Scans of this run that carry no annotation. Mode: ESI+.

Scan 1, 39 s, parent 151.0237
<x>66.017 67.019 68.982 69.984 70.005 70.980 82.013 83.013 84.013 86.992 87.989 88.997 96.988 100.024 110.007 111.010 112.005 114.965 128.020 129.022 130.012 146.039</x>
<h>25 8 100 21 4 12 27 4 3 35 3 3 11 5 44 11 11 3 17 6 4 4</h>

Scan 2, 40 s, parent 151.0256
<x>66.019 67.019 68.018 68.982 69.984 70.978 82.014 86.992 87.994 88.990 96.988 110.008 111.009 112.009 128.019 129.016 130.021</x>
<h>29 4 5 100 13 9 22 30 3 3 13 53 7 4 30 4 4</h>

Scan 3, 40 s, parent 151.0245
<x>66.019 67.020 68.982 69.982 70.979 82.014 86.992 96.989 100.024 110.009 111.010 112.006 128.019 129.025 130.017</x>
<h>29 4 100 14 8 20 21 8 5 41 5 5 21 3 4</h>

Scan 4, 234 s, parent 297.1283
<x>69.034 83.050 91.053 93.069 97.030 105.068 111.044 119.086 121.065 123.083 135.079 139.035 139.075 145.065 149.061 165.087 187.111 197.094 203.106 215.106 231.092 233.113</x>
<h>15 26 17 21 80 26 30 13 100 21 13 17 25 16 14 13 28 21 11 47 11 21</h>

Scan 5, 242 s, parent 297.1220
<x>67.053 77.035 83.051 93.069 95.048 97.028 105.069 109.070 111.043 121.064 123.078 139.077 149.058 154.076 159.084 159.115 169.093 173.102 187.109 215.107 233.116 243.103</x>
<h>18 16 16 37 18 100 17 13 44 78 30 28 27 13 13 13 18 14 19 31 22 14</h>

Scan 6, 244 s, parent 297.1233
<x>77.039 83.048 93.069 97.028 105.070 111.043 111.078 119.083 121.064 123.080 139.073 147.080 149.059 159.116 167.070 169.097 173.097 187.112 197.097 215.105 233.118 243.102</x>
<h>16 20 38 98 31 73 24 18 100 31 30 15 36 19 18 21 14 48 16 41 24 18</h>

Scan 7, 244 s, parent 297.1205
<x>67.054 83.047 93.068 95.086 97.028 105.071 111.044 121.063 122.070 123.079 135.079 139.044 139.073 149.059 159.080 169.100 173.094 177.085 187.113 197.097 215.104 225.088</x>
<h>17 35 39 18 70 27 26 100 19 24 29 17 23 35 18 22 22 22 24 25 41 19</h>

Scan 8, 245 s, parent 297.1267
<x>67.054 83.049 93.069 95.085 97.029 105.069 111.043 112.049 121.064 122.070 123.078 135.083 139.079 145.062 145.099 149.059 159.113 187.115 197.100 201.092 215.105 233.117</x>
<h>24 32 35 18 100 35 56 16 100 18 38 25 30 16 33 27 24 37 35 19 60 27</h>

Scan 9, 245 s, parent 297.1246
<x>67.055 83.047 93.070 95.047 95.085 97.028 105.070 111.044 121.065 123.079 131.088 139.039 139.074 149.060 159.077 159.117 163.076 173.093 187.112 201.091 215.107 233.118</x>
<h>18 37 48 16 18 97 23 59 100 21 18 17 27 43 17 15 17 30 22 18 47 20</h>

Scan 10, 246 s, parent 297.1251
<x>69.036 83.048 91.055 93.069 95.051 95.085 97.028 111.046 121.066 123.080 131.086 139.074 149.057 159.087 167.068 169.098 173.095 187.117 197.092 215.108 233.121 243.099</x>
<h>15 25 15 43 17 19 96 56 100 27 15 35 39 14 24 28 21 32 20 56 27 16</h>

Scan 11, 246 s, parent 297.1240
<x>69.033 83.048 93.070 95.087 97.028 105.069 111.044 121.065 123.082 139.037 139.073 145.100 147.077 149.061 159.118 169.101 173.097 177.090 187.113 197.094 215.109 233.112</x>
<h>18 30 48 24 100 34 62 82 32 28 30 22 19 43 16 18 16 16 41 32 44 27</h>

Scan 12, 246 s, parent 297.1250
<x>67.055 83.048 93.071 95.050 95.083 97.029 105.070 111.043 121.064 123.082 135.079 139.074 149.062 159.119 167.069 169.100 173.094 187.112 197.093 215.104 233.121 243.104</x>
<h>16 21 27 17 19 78 22 48 100 30 15 23 36 21 22 18 17 21 20 46 22 16</h>

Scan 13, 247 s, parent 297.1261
<x>83.049 93.068 95.048 97.029 105.066 111.044 121.066 123.085 131.087 135.079 139.041 139.076 147.081 149.057 159.115 167.067 169.099 173.097 187.111 197.095 215.106 233.120</x>
<h>31 44 28 100 19 62 100 29 17 36 16 42 17 51 39 15 21 18 41 32 59 27</h>

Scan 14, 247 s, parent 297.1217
<x>67.053 69.032 83.048 91.054 93.070 97.029 105.070 111.046 121.065 123.076 135.078 139.039 139.075 149.060 159.078 167.067 169.100 173.093 187.110 215.106 233.118 243.104</x>
<h>19 23 31 25 55 100 26 51 98 29 23 26 30 48 19 24 21 33 35 46 29 20</h>

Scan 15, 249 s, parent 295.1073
<x>69.035 83.050 91.054 93.070 95.049 97.029 105.071 111.044 121.064 123.081 135.082 139.040 139.075 145.103 149.058 159.114 169.101 173.097 187.110 197.099 215.107 233.114</x>
<h>18 27 20 66 23 100 15 26 75 28 19 27 29 16 26 21 16 18 19 19 37 23</h>

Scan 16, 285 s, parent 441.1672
<x>79.053 105.067 133.061 137.058 143.081 146.077 147.073 149.070 163.074 164.080 169.098 187.108 197.096 199.110 215.109 225.095 243.102 261.111 262.122 279.124 354.037</x>
<h>5 7 7 6 6 9 5 6 9 16 5 7 7 11 13 5 31 100 19 18 7</h>

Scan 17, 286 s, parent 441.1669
<x>133.061 146.073 149.056 163.076 164.081 165.088 169.105 172.081 173.055 177.049 193.074 197.096 199.137 215.106 225.094 233.113 243.102 244.096 261.111 262.115 266.080 279.116</x>
<h>5 9 7 13 19 9 10 6 5 8 5 7 5 18 11 5 29 7 100 25 7 9</h>

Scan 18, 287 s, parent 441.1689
<x>79.059 131.045 133.067 146.069 160.114 163.045 163.076 164.081 165.092 169.103 171.114 191.130 197.095 199.110 215.106 216.113 225.093 243.101 244.096 261.111 262.122 279.127</x>
<h>8 5 6 7 5 6 16 9 9 6 8 5 15 9 23 9 8 20 8 100 12 13</h>

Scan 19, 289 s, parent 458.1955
<x>97.025 121.069 133.064 163.069 164.084 164.116 197.093 215.105 243.101 261.113 262.128 279.124 280.117</x>
<h>3 3 3 4 3 4 6 9 14 100 9 20 5</h>

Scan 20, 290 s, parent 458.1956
<x>133.058 149.060 159.110 161.106 163.099 164.080 169.104 181.112 197.103 199.117 201.078 215.096 225.094 230.974 243.106 244.094 261.111 262.113 279.127 280.122</x>
<h>6 8 4 3 4 7 4 3 3 4 3 6 4 4 20 4 100 14 27 5</h>

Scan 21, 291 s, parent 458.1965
<x>95.087 145.069 146.073 149.073 163.082 164.085 165.091 197.095 197.125 215.107 225.085 243.101 243.135 245.112 261.111 262.114 279.123 281.135</x>
<h>3 3 4 3 5 6 6 3 4 12 5 9 5 4 100 21 23 5</h>

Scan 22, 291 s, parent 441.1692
<x>95.051 127.042 146.071 148.098 151.079 156.098 159.116 162.114 163.081 164.080 165.094 188.830 197.098 199.119 215.106 225.087 243.097 261.112 262.117 263.111 279.129 280.128</x>
<h>5 7 6 6 6 6 9 5 8 11 5 5 13 6 20 14 18 100 14 5 10 7</h>

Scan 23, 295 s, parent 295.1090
<x>91.054 93.072 95.049 97.029 99.044 105.032 111.044 111.079 117.071 119.087 121.064 125.059 133.062 137.058 137.092 141.057 147.081 161.066 165.091 185.099 213.097 231.102</x>
<h>27 18 11 100 12 9 10 11 20 27 24 12 12 22 12 10 70 12 10 13 10 14</h>

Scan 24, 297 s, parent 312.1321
<x>93.069 95.048 97.029 98.040 105.070 111.042 119.086 121.065 125.065 137.057 139.072 147.081 149.059 157.101 159.115 165.089 169.104 181.085 185.097 213.094 231.102 259.100</x>
<h>24 26 100 14 17 18 16 13 13 24 19 52 23 14 11 11 11 18 16 14 14 13</h>

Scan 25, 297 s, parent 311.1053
<x>91.052 93.069 95.049 97.028 105.069 111.043 111.079 117.067 119.083 121.064 123.043 133.064 137.060 138.068 139.077 147.081 179.072 181.085 185.096 213.089 219.101 241.083</x>
<h>12 19 24 100 11 11 11 14 16 14 16 13 42 23 15 25 13 11 14 13 15 12</h>

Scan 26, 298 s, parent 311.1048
<x>93.068 95.049 95.079 97.028 98.031 111.042 119.084 121.066 133.064 137.060 138.067 139.038 139.072 147.081 149.059 171.075 181.083 185.096 201.099 213.088 231.100 241.086</x>
<h>17 14 11 100 9 13 10 14 9 50 12 11 16 15 11 10 18 10 12 18 13 9</h>

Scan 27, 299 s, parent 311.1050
<x>67.055 79.052 93.069 95.049 97.029 98.034 111.044 119.054 121.062 123.042 133.065 135.081 137.059 138.067 139.075 147.079 151.074 167.072 179.073 181.086 201.092 231.104</x>
<h>10 10 31 35 100 10 16 9 11 10 18 11 67 39 14 12 10 15 14 21 12 10</h>

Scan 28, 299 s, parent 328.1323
<x>67.051 69.031 91.058 93.073 95.050 97.029 107.050 109.063 111.045 121.059 123.078 135.050 137.060 138.066 139.037 139.066 147.047 165.089 179.070 203.094 213.080 241.092</x>
<h>14 12 8 24 21 49 9 26 10 8 12 8 76 100 18 16 9 8 21 12 8 13</h>

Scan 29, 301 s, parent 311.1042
<x>91.053 93.070 95.049 97.029 109.065 111.043 119.048 121.064 133.067 135.080 137.059 138.066 139.036 139.073 147.079 149.059 179.073 181.088 185.098 213.093 219.095 247.103</x>
<h>19 52 20 100 11 23 10 12 11 11 74 60 11 14 11 10 19 10 15 10 12 11</h>

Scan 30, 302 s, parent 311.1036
<x>67.053 69.033 77.036 91.056 93.071 95.049 97.029 105.069 109.062 111.044 119.049 119.081 121.062 123.080 133.066 137.060 138.066 139.039 139.074 181.086 187.079 201.086</x>
<h>9 7 8 19 31 21 100 9 6 12 8 6 7 9 8 59 53 10 9 8 7 7</h>

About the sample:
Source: Eremophila compacta
Instrument: micrOTOF-Q II
Sample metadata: phylogenetic clade: h10; material: leaf extract; setting: eremean
Study: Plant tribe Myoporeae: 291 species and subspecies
